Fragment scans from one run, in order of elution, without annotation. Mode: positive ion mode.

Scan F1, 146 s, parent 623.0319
mz <- c(125.9661, 269.9244, 289.9315, 290.9170, 329.9501, 331.9449, 351.9529, 353.9486, 373.9572, 393.9644, 413.9716, 415.9670, 455.9829, 457.9791, 475.9898, 477.9859, 478.9845, 540.0042, 541.0079, 558.0154, 623.0314)
intensity <- c(36, 39, 66, 41, 36, 103, 86, 46, 37, 196, 128, 116, 178, 58, 181, 334, 39, 904, 93, 283, 999)

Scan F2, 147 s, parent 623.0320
mz <- c(125.9659, 287.9364, 289.9318, 290.9173, 291.9280, 329.9487, 331.9456, 333.9409, 351.9518, 353.9477, 373.9574, 393.9644, 395.9602, 413.9718, 415.9673, 455.9839, 457.9801, 475.9909, 477.9862, 478.9869, 540.0045, 541.0065, 558.0148, 623.0321)
intensity <- c(36, 39, 64, 43, 38, 39, 111, 39, 79, 52, 43, 213, 42, 134, 132, 175, 66, 218, 362, 36, 920, 97, 302, 999)

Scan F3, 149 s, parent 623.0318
mz <- c(125.9657, 269.9242, 287.9352, 289.9317, 329.9479, 331.9445, 333.9400, 351.9515, 353.9470, 373.9576, 393.9643, 395.9602, 413.9705, 415.9672, 455.9830, 457.9820, 475.9892, 477.9859, 540.0046, 541.0065, 558.0157, 623.0317)
intensity <- c(38, 38, 39, 61, 44, 107, 39, 79, 46, 40, 188, 37, 129, 124, 183, 60, 188, 363, 912, 101, 301, 999)

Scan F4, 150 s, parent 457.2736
mz <- c(136.0520, 168.0799, 185.1077, 313.1586, 321.2077, 323.2234, 324.2230, 457.2720)
intensity <- c(53, 136, 127, 32, 45, 53, 24, 999)

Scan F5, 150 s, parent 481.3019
mz <- c(343.1901, 345.2056, 481.2996)
intensity <- c(68, 177, 999)

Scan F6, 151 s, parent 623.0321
mz <- c(269.9250, 287.9367, 289.9305, 290.9158, 291.9262, 331.9451, 333.9406, 351.9515, 353.9464, 373.9564, 391.9681, 393.9642, 395.9595, 413.9713, 415.9672, 455.9830, 457.9794, 475.9896, 477.9857, 540.0040, 541.0056, 558.0145, 623.0319)
intensity <- c(49, 40, 58, 40, 37, 127, 36, 78, 40, 36, 38, 194, 46, 130, 133, 188, 66, 205, 356, 929, 94, 294, 999)

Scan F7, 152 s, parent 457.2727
mz <- c(133.9427, 136.0509, 168.0823, 185.1070, 313.1489, 321.2067, 457.2721)
intensity <- c(36, 59, 117, 59, 43, 33, 999)

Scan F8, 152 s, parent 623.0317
mz <- c(125.9660, 269.9245, 289.9316, 290.9164, 291.9280, 329.9495, 331.9450, 333.9416, 351.9513, 353.9474, 393.9643, 395.9613, 413.9707, 415.9677, 455.9832, 457.9797, 475.9903, 477.9858, 478.9845, 540.0043, 541.0079, 558.0157, 559.0187, 623.0314)
intensity <- c(38, 49, 69, 42, 36, 40, 126, 42, 87, 43, 225, 48, 128, 128, 192, 68, 214, 367, 42, 905, 118, 307, 36, 999)

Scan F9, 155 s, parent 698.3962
mz <- c(99.0146, 121.0389, 156.0796, 164.0859, 165.0901, 224.1477, 225.1499, 262.1316, 263.1336, 290.1275, 291.1316, 292.1340, 417.2337, 418.2373, 544.3379)
intensity <- c(201, 16, 13, 999, 89, 48, 22, 141, 39, 983, 160, 29, 231, 72, 22)

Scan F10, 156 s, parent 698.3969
mz <- c(74.0634, 99.0143, 100.0183, 121.0419, 156.0798, 164.0858, 165.0894, 224.1472, 262.1298, 263.1321, 283.1980, 290.1271, 291.1307, 417.2320, 418.2348, 446.2979, 544.3347)
intensity <- c(12, 161, 16, 12, 22, 999, 80, 40, 125, 19, 12, 925, 203, 156, 33, 21, 24)

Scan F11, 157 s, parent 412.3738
mz <- c(84.0503, 95.0557, 102.0620, 255.2165, 256.2238, 272.2445, 273.2458, 312.2791, 313.2810, 357.3099, 412.3719)
intensity <- c(32, 31, 166, 640, 125, 115, 46, 999, 167, 32, 403)

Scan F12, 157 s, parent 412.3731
mz <- c(81.0385, 85.0363, 102.0633, 255.2189, 256.2221, 272.2437, 312.2803, 313.2850, 331.2112, 356.3062, 412.3725)
intensity <- c(36, 71, 135, 999, 102, 191, 805, 313, 67, 50, 466)

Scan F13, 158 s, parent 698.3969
mz <- c(99.0155, 164.0859, 164.9011, 165.0909, 224.1457, 262.1309, 263.1341, 290.1266, 291.1309, 417.2330, 418.2345, 419.2346, 544.3385, 622.0269)
intensity <- c(213, 999, 18, 147, 35, 102, 35, 941, 213, 172, 39, 21, 23, 29)

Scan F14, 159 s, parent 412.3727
mz <- c(85.0341, 102.0631, 123.0913, 147.0937, 165.0655, 184.1498, 255.2173, 256.2254, 272.2454, 312.2780, 313.2820, 314.2862, 412.3764)
intensity <- c(59, 256, 76, 50, 51, 51, 915, 119, 84, 999, 325, 57, 323)

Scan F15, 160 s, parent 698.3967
mz <- c(99.0138, 164.0859, 165.0888, 262.1295, 290.1274, 291.1308, 292.1362, 417.2305, 418.2457)
intensity <- c(195, 999, 103, 95, 835, 184, 36, 168, 42)

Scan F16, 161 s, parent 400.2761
mz <- c(72.9031, 115.9323, 133.9460, 213.0367, 373.9505, 393.9635, 400.2752)
intensity <- c(64, 242, 216, 55, 81, 62, 999)

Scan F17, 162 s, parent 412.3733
mz <- c(95.0552, 102.0619, 105.0440, 123.0910, 255.2171, 256.2200, 272.2445, 312.2780, 313.2855, 353.1591, 412.3704)
intensity <- c(51, 161, 52, 66, 738, 113, 163, 999, 164, 52, 445)

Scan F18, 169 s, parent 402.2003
mz <- c(115.9326, 133.9455, 156.0566, 164.9635, 179.0698, 212.1288, 217.0731, 218.0806, 219.0871, 220.0898, 232.0956, 233.1039, 245.1034, 246.1137, 271.1250, 283.1166, 288.1636, 289.1637, 300.1294, 323.1273, 327.1161, 328.1201, 329.1276, 373.9608, 384.1893, 393.9611, 400.2206, 400.2755)
intensity <- c(127, 103, 25, 35, 31, 39, 29, 115, 999, 206, 99, 25, 25, 31, 30, 26, 163, 36, 44, 28, 247, 101, 32, 24, 64, 35, 33, 330)

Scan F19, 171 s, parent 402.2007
mz <- c(115.9318, 133.9460, 152.0566, 164.9626, 218.0778, 219.0874, 220.0909, 232.0960, 245.9251, 283.2507, 288.1646, 327.1128, 328.1409, 351.9450, 400.1997, 400.2757)
intensity <- c(170, 175, 57, 72, 130, 999, 187, 67, 68, 75, 191, 155, 45, 49, 62, 679)

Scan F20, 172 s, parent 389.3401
mz <- c(89.0482, 97.0666, 114.0643, 132.0771, 133.0806, 149.0009, 150.0895, 283.2509, 284.2540, 334.2424, 389.3382)
intensity <- c(16, 15, 79, 602, 63, 79, 74, 999, 260, 40, 66)

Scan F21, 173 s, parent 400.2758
mz <- c(100.0848, 115.9315, 133.9444, 156.0580, 218.0796, 219.0873, 220.0964, 232.0945, 245.1063, 247.9159, 283.2500, 288.1608, 327.1147, 384.1900, 400.2754)
intensity <- c(53, 438, 221, 67, 80, 913, 105, 52, 64, 67, 391, 202, 255, 71, 999)

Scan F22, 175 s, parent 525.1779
mz <- c(83.0189, 141.0472, 159.0595, 169.0576, 174.9922, 227.0324, 239.0337, 243.0783, 337.0162, 413.0481, 414.0535, 469.1146, 470.1171, 471.1247, 525.1808)
intensity <- c(94, 62, 137, 42, 56, 122, 165, 39, 174, 706, 187, 999, 184, 51, 93)

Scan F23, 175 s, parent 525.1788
mz <- c(83.0171, 141.0462, 159.0609, 174.9968, 227.0315, 240.0371, 283.0940, 337.0146, 413.0486, 414.0546, 469.1139, 470.1190, 525.1711)
intensity <- c(88, 144, 50, 106, 77, 55, 49, 96, 527, 138, 999, 199, 104)

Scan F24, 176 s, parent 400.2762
mz <- c(115.9324, 131.9500, 133.9465, 204.9607, 206.9510, 213.0390, 219.0866, 247.9219, 268.9060, 283.2511, 284.2582, 400.2746)
intensity <- c(194, 35, 145, 39, 43, 35, 50, 37, 41, 999, 92, 767)

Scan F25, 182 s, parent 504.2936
mz <- c(102.0630, 283.2508, 284.2530, 380.3067, 504.2947)
intensity <- c(56, 999, 132, 123, 302)

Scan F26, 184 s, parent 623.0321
mz <- c(287.9355, 289.9312, 290.9160, 331.9439, 351.9518, 353.9464, 393.9636, 413.9720, 415.9673, 455.9832, 457.9797, 475.9904, 477.9859, 478.9805, 540.0038, 541.0079, 558.0153, 623.0314)
intensity <- c(37, 53, 43, 87, 69, 37, 193, 125, 124, 161, 56, 172, 324, 40, 835, 101, 266, 999)

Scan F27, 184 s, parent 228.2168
mz <- c(74.0267, 88.0442, 95.0547, 102.0634, 116.0810, 130.0987, 144.1154, 228.2160)
intensity <- c(31, 120, 36, 87, 52, 28, 29, 999)

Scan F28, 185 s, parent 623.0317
mz <- c(289.9312, 290.9150, 331.9437, 351.9513, 393.9638, 395.9601, 413.9707, 415.9672, 455.9832, 457.9790, 475.9893, 477.9854, 540.0042, 541.0058, 558.0161, 623.0319)
intensity <- c(56, 38, 92, 67, 171, 37, 105, 115, 143, 52, 169, 336, 848, 101, 256, 999)

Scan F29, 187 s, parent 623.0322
mz <- c(125.9661, 269.9245, 287.9363, 289.9315, 290.9157, 291.9268, 331.9450, 351.9521, 353.9476, 373.9587, 393.9643, 395.9598, 413.9709, 415.9674, 455.9832, 457.9810, 475.9903, 477.9867, 478.9848, 540.0041, 541.0076, 558.0153, 623.0321)
intensity <- c(37, 53, 40, 72, 39, 41, 114, 95, 42, 45, 202, 50, 136, 126, 194, 48, 209, 384, 42, 949, 101, 300, 999)

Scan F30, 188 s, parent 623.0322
mz <- c(269.9240, 289.9320, 290.9162, 291.9275, 331.9446, 333.9406, 351.9521, 353.9482, 373.9560, 393.9645, 395.9614, 413.9714, 415.9674, 455.9827, 457.9795, 475.9900, 477.9863, 540.0046, 541.0050, 558.0157, 623.0321)
intensity <- c(43, 64, 45, 40, 92, 43, 70, 47, 37, 188, 45, 125, 121, 177, 68, 192, 351, 869, 102, 286, 999)

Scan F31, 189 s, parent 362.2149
mz <- c(116.0241, 304.1286, 332.1697, 346.1807, 347.1806, 362.2146)
intensity <- c(66, 51, 51, 167, 61, 999)

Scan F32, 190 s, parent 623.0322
mz <- c(269.9247, 289.9312, 291.9267, 329.9491, 331.9450, 333.9399, 351.9510, 353.9470, 393.9641, 395.9594, 413.9711, 415.9675, 455.9828, 457.9780, 475.9904, 477.9857, 478.9850, 540.0044, 541.0073, 558.0153, 559.0161, 623.0316)
intensity <- c(45, 68, 38, 37, 103, 37, 90, 37, 215, 39, 136, 129, 200, 65, 198, 374, 47, 928, 106, 306, 42, 999)

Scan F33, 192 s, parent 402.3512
mz <- c(95.0572, 113.9350, 115.9321, 133.9454, 151.0524, 191.0897, 206.1052, 245.9240, 283.2510, 284.2550, 285.2549, 316.9725, 400.2757, 400.3374, 402.3517)
intensity <- c(30, 14, 59, 45, 29, 23, 18, 16, 999, 164, 16, 13, 264, 17, 55)

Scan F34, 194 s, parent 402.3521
mz <- c(115.9313, 133.9442, 164.9630, 283.2510, 284.2557, 285.2615, 400.2763, 402.3519)
intensity <- c(75, 61, 28, 999, 165, 20, 251, 28)

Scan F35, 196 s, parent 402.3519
mz <- c(105.0398, 115.9321, 133.9454, 151.9584, 252.9163, 283.2506, 284.2539, 285.2552, 344.1987, 399.3075, 400.2765, 400.3371)
intensity <- c(24, 61, 80, 22, 23, 999, 226, 29, 21, 24, 355, 53)

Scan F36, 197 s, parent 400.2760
mz <- c(115.9329, 132.0770, 133.9451, 151.9575, 283.2523, 284.2552, 297.2691, 329.9610, 400.2763)
intensity <- c(119, 39, 85, 33, 999, 198, 34, 29, 457)

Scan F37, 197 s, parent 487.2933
mz <- c(263.0338, 264.0407, 265.0417, 319.0994, 320.1014, 321.1096, 337.1117, 375.1646, 376.1679, 377.1717, 393.1750, 431.2297, 432.2323)
intensity <- c(359, 28, 14, 663, 117, 10, 11, 999, 245, 21, 19, 92, 27)

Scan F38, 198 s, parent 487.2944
mz <- c(263.0339, 264.0367, 319.0991, 320.1036, 337.1093, 375.1645, 376.1668, 377.1710, 393.1755, 431.2285, 432.2339)
intensity <- c(405, 66, 756, 141, 15, 999, 215, 40, 29, 98, 24)

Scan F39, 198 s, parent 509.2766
mz <- c(397.1511, 453.2101, 454.2137, 463.3080, 471.2283, 507.3241, 509.2760)
intensity <- c(8, 124, 32, 8, 7, 45, 999)

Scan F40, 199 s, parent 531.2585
mz <- c(219.1638, 263.0376, 319.0987, 320.1064, 375.1626, 376.1660, 431.2310, 432.2320, 487.2918, 529.3688, 531.2576)
intensity <- c(13, 26, 82, 32, 182, 61, 34, 22, 12, 14, 999)

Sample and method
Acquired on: impact HD
Study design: Crude extracts of field-collected -cultured Moorena bouillonii and related Lyngbya cyanobacteria from many tropical sites were profiled by LC-MS/MS for molecular networking. Samples include QC and analysis blanks; sites include shrimp-associated and non-associated collections.
Run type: pooled QC
Project: Moorena bouillonii extracts
Tags: Cyanobacterium, Moorena bouillonii
